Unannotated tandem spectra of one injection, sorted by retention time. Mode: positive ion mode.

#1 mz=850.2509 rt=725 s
major: 850.2534; 807.9941; 519.1338; 503.1069; 445.1159; 429.0900; 373.0919; 372.1138; 371.1019; 361.0288; 359.0309; 358.0680; 357.0696; 356.0714; 355.0702; 341.0190; 303.0256; 299.0633; 285.0141; 282.0538; 281.0484; 225.0441; 223.0644; 167.0582 | minor: 415.0352; 302.0576; 300.0624; 265.0195

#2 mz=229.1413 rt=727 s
major: 229.1422; 184.8928; 163.9646 | minor: 164.9669; 119.9745

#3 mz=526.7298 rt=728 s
major: 525.2069; 523.9184; 295.1499; 284.8192; 226.0468; 191.9069; 190.9048; 184.8901; 180.8758; 137.0506; 133.0878; 113.0653 | minor: 523.5925; 523.2938; 452.9826; 362.0346; 359.8048; 359.1351; 342.7744; 330.7240; 303.1584; 271.1213; 219.9232; 218.9160; 198.8607; 178.9986; 140.9075; 80.9487

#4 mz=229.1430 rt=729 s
major: 229.1437; 211.1284; 171.0939; 163.9639 | minor: 212.1280; 187.0886; 186.1007; 186.0749; 184.8825; 148.0916; 144.1028; 112.0557; 80.9501

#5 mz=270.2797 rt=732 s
major: 270.2819 | minor: 259.2860; 190.8970; 135.0028; 129.0905; 83.0867

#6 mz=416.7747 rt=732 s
major: 415.2345; 415.1890; 414.1378; 414.0964; 357.1629; 254.7461; 250.8514; 246.9758; 244.8543; 242.1523; 233.0789; 190.9750; 190.9065; 119.0870; 112.0631; 107.0453; 82.9460; 80.9480 | minor: 356.9313; 349.9518; 312.7599; 304.8613; 247.0070; 241.0264; 235.0960; 234.9672; 172.1175; 90.9802

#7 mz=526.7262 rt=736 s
major: 524.8303; 524.3301; 479.8295; 398.9362; 357.1362; 320.8672; 293.0995; 280.8068; 267.0772; 219.0424; 208.9128; 192.9071; 191.9056; 190.9031; 184.1486; 168.0347; 162.0566 | minor: 497.8358; 492.1989; 357.8309; 294.8839; 258.8214; 251.8615; 244.9983; 189.0116; 167.1149; 89.0594; 80.9497

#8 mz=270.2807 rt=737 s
major: 270.2830; 226.2587 | minor: 268.2548; 253.2457; 225.2201; 189.0434; 184.0870; 184.0184; 149.0740; 148.0862; 125.9883

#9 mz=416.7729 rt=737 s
major: 415.1966; 414.3048; 379.1534; 201.1197; 90.9764; 80.9500 | minor: 414.9972; 414.9671; 414.4020; 401.2403; 377.9735; 376.9855; 370.1631; 369.2234; 360.9121; 350.9580; 334.1151; 331.0840; 299.0546; 289.1948; 285.8106; 279.9014; 248.8643; 248.0190; 207.0573; 168.0411

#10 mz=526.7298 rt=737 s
major: 524.8387; 523.5798; 492.3195; 490.3772; 421.7525; 389.2145; 318.7854; 309.1307; 285.8196; 240.9671; 208.9160; 208.8857; 190.9025; 190.8564; 123.0602 | minor: 524.2699; 523.6401; 483.8687; 387.9474; 361.1221; 356.7607; 295.0393; 247.1159; 244.8445; 233.8655; 206.8951; 200.9495; 181.0831

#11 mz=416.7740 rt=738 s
major: 415.2256; 370.8262; 258.8888; 254.8341; 208.9105; 190.9022; 172.1098; 116.0455; 107.0593; 99.0486; 82.9429; 80.9487 | minor: 415.1035; 414.3810; 413.7644; 382.1977; 315.1771; 301.1398; 301.0365; 290.9620; 277.1403; 274.1436; 250.8523; 241.1436; 222.9789; 161.0722; 158.9649; 137.0588

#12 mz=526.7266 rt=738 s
major: 524.3156; 403.7734; 331.2120; 286.1259; 197.9849; 190.9056; 188.9114; 90.9770 | minor: 509.4160; 479.1865; 456.1398; 444.7098; 443.1215; 372.8442; 358.9599; 336.1479; 301.8859; 233.1101; 226.9515; 208.9146; 192.0900; 191.9092; 162.0440; 140.9075; 136.0434; 135.0021; 109.0998; 80.9499

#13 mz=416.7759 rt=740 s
major: 357.2349; 248.8569; 190.9012; 80.9493 | minor: 415.2273; 415.1825; 386.9156; 375.9333; 372.9087; 359.1223; 357.1803; 357.1490; 345.2036; 324.8603; 296.9871; 293.1121; 284.8015; 263.9909; 253.1001; 245.1185; 208.8979; 205.1959; 200.8709; 191.9061; 190.0212; 180.8754; 167.9233; 162.8956

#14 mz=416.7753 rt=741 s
major: 346.8357; 329.1541; 317.0092; 300.8172; 252.8798; 191.0703; 190.9560; 190.9031; 162.9150; 82.9471; 80.9490 | minor: 415.2070; 390.9709; 369.2346; 310.8458; 250.8625; 246.8658; 244.0801; 211.1013; 208.9164; 198.8684; 165.9286

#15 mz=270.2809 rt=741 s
major: 270.2834; 245.0803; 209.2221; 184.8885; 147.9906; 126.0910; 76.0412 | minor: 268.2565; 133.0649; 99.1167

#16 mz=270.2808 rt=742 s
major: 270.2821; 200.8581; 167.0798 | minor: 268.2601; 153.0313; 136.0079; 101.0703; 83.0846

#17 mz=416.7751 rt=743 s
major: 415.1844; 248.8629; 213.8779; 190.9040; 124.0492; 82.9459; 80.9488 | minor: 415.2477; 414.2905; 379.1986; 373.9099; 372.2918; 371.9952; 361.0142; 359.9648; 357.1831; 312.8300; 285.8207; 275.9928; 267.0868; 263.8782; 247.8777; 208.8146; 200.8600; 163.1146; 158.9663; 90.9781

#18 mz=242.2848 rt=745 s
major: 242.2867; 137.1004; 133.9713 | minor: 231.8854; 226.0973; 202.9014; 182.9621; 175.1192; 172.0951; 126.1009

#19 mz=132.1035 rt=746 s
major: 132.1017; 121.9666; 121.8753; 120.0177; 115.9600; 115.8566; 112.0209; 111.0198; 106.0158; 101.0132; 86.0993 | minor: 89.0142

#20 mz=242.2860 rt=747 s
major: 242.2880; 202.9892; 133.9753 | minor: 233.8961; 224.1678; 207.1769; 204.1252; 184.8842; 175.9541; 157.9939; 108.0818; 99.1179

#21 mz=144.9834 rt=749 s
major: 144.9826; 131.9647; 121.9676 | minor: 135.9970; 133.9573; 123.9530; 117.9777; 111.9958; 96.1333; 85.0390

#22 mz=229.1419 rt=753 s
major: 229.1426; 163.9658; 99.0463 | minor: 214.0990; 184.8825; 182.9696; 169.1572; 169.0728; 169.0006; 150.0628; 148.0871; 145.9515; 142.9832; 136.0880; 117.9807; 82.0279

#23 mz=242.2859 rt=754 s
major: 242.2895 | minor: 221.0109; 184.8915; 178.9609; 123.1170

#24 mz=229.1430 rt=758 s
major: 229.1429 | minor: 212.1442; 210.1864; 165.9677; 148.0878; 141.9838; 120.9676; 116.0602; 90.9775

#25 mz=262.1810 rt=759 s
major: 262.1825; 229.9015; 221.1570; 135.0045; 132.9946; 122.0630 | minor: 251.9086; 220.1421; 198.8886; 196.8612; 189.1321; 163.0716; 161.0977; 146.0726

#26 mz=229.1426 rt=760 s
major: 229.1422; 186.9825 | minor: 210.9805; 187.0882; 173.0227; 169.0526; 166.0848; 163.9679; 163.8895; 161.0166; 149.0934; 145.9629; 145.9450; 119.9754; 90.9740

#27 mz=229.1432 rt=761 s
major: 229.1407; 197.1112; 151.0155; 148.0859; 119.9678; 111.0877 | minor: 167.0499; 163.0016; 149.0760; 118.9670; 107.0603

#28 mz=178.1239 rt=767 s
major: 178.1253 | minor: 155.9333; 137.9265; 136.0909; 120.0540; 119.0492; 101.0975

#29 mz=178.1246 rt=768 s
major: 178.1251 | minor: 138.9167; 133.9843; 119.0525; 118.9713; 109.0782

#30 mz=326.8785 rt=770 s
major: 325.3240; 325.1685; 324.9930; 279.9066; 271.1274; 267.0615; 263.8925; 261.8950; 261.8197; 258.8865; 243.8867; 210.8865; 207.1247; 206.8952; 158.9635; 135.0033; 101.0722; 96.9251; 90.9779; 85.1006 | minor: 325.2278; 268.9911; 267.1221; 262.8951; 221.1899; 188.9852; 175.0074; 125.9782

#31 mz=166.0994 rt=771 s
major: 166.1003; 148.0866; 145.0760; 132.9609; 124.0891; 120.0844; 107.9683; 83.0630; 80.9507

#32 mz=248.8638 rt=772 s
major: 247.1660; 189.1157; 164.1435; 125.0939; 124.0879; 80.9487 | minor: 213.0101; 165.9636; 152.9928; 148.0879; 130.0887; 125.0742; 81.0946

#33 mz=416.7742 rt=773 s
major: 415.1822; 414.3177; 414.2997; 403.2088; 400.3504; 375.0199; 353.2428; 351.9690; 313.1185; 303.1099; 300.8035; 284.8135; 276.8855; 251.0943; 248.8612; 244.8531; 218.9176; 216.9208; 190.9706; 190.9066; 162.8630; 143.0742; 134.0245; 129.0583; 90.9775; 82.9444; 80.9489 | minor: 259.0952

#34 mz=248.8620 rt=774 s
major: 247.1683; 125.0914; 124.0883; 80.9499 | minor: 232.1645; 231.9951; 224.9864; 217.8749; 206.1420; 193.0688; 189.1178; 165.1156; 165.0807; 148.0939; 147.0545; 117.9873; 82.9466; 81.9889

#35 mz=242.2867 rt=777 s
major: 242.2859; 107.9649 | minor: 206.8742; 199.1254; 185.1749; 183.9655; 182.8978; 112.1253; 86.0364; 80.9504

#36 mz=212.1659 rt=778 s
major: 212.1662; 134.9211; 131.0975; 130.0878 | minor: 197.1167; 170.1875; 154.1678; 153.1645; 152.0055; 145.0775; 144.9886; 137.0747; 119.0614; 90.9815; 83.0888

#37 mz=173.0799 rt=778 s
major: 173.0784 | minor: 133.9254; 130.1501

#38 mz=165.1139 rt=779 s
major: 165.1151; 148.0846; 124.0919; 83.0582; 80.9494 | minor: 149.0843; 149.0688; 129.9666; 124.1179; 123.0921; 119.9778; 96.9207; 80.9323

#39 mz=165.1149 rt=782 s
major: 165.1152; 148.0860; 136.1111; 124.0878; 80.9457 | minor: 151.0764; 120.0831

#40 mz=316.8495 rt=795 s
major: 315.1110; 276.8719; 249.9132; 181.9564; 149.0697; 147.0493; 92.9818; 90.9811; 80.9489 | minor: 316.8498; 301.1685; 273.1143; 270.9225; 259.0814; 256.1230; 232.9617; 217.1684; 217.0856; 206.8960; 199.1148; 184.8877; 148.9012; 148.1128; 124.0910

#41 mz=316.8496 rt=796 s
major: 315.1783; 243.1348; 234.1198; 208.9238; 202.1245; 190.9107; 168.1115; 158.9565; 150.0189; 148.9339; 148.0411; 90.9794; 82.9462; 80.9495 | minor: 315.0431; 276.8701; 256.8337; 232.9113; 189.0181; 162.9798; 151.9366; 125.0223

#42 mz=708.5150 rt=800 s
major: 708.5055; 704.9664; 665.4648; 664.4805; 663.4537; 608.3999; 607.3898; 552.3332; 551.3354; 496.2642; 495.2721; 440.2089; 439.2029; 383.1387; 215.2195; 163.0009 | minor: 706.4770; 705.8087; 609.4103; 551.2338; 542.6670; 493.9206; 363.1768; 327.0863; 206.8934; 155.2034; 138.9092; 133.0907

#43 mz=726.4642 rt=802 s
major: 687.4425; 686.4395; 685.4363 | minor: 703.4359; 688.4380; 664.4731; 663.4604; 607.3990; 496.2820; 439.2044

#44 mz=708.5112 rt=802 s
major: 708.5129; 704.9650; 664.4619; 663.4526; 608.3969; 607.3878; 552.3373; 551.3263; 496.2734; 495.2683; 440.2116; 439.2071; 383.1412 | minor: 705.4292; 687.5689; 673.6236; 665.4607; 548.8951; 533.9547; 498.7730; 495.2249; 491.2066; 480.3698; 374.8248; 363.1832; 328.0853; 196.8566; 80.9489

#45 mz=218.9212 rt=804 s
major: 218.9214; 217.1273; 217.1104; 179.0786; 177.0697; 90.9812; 82.9463 | minor: 201.0142; 194.9679; 183.9532; 177.1157; 176.9537; 164.0597; 150.9343; 149.9447; 135.9279; 135.0945; 80.9463

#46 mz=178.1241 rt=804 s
major: 178.1245; 119.0486 | minor: 153.9391; 138.1010

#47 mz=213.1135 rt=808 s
major: 213.1107; 170.2024; 153.1561; 131.0603; 130.0884; 86.0612 | minor: 195.1383; 190.9636; 177.0913; 162.9945; 132.0902; 123.0816

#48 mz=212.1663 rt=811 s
major: 212.1667; 170.1912; 130.0888; 83.0895 | minor: 194.0191; 185.1223; 174.1039; 142.9886; 131.9323; 131.0879; 82.9435

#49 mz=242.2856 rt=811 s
major: 242.2873; 184.8914; 85.0993 | minor: 231.8989; 186.1258; 172.9769; 163.1035; 138.9062; 122.0841; 109.1048; 107.9693

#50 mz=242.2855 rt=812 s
major: 242.2891; 179.9807 | minor: 199.2147; 195.0331; 184.8931; 178.9613; 125.0341; 85.1039

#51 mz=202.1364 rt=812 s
major: 202.1367; 138.9661; 133.9749; 128.1463; 121.0564; 120.0601; 83.0519; 82.9468 | minor: 197.2134; 186.1053; 180.9198; 179.9881; 177.9792; 161.9507; 159.9731; 151.9798; 144.0570; 135.0089

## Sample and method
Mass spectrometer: maXis
Run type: pooled QC
Project: CalTech murine model autism study
Repository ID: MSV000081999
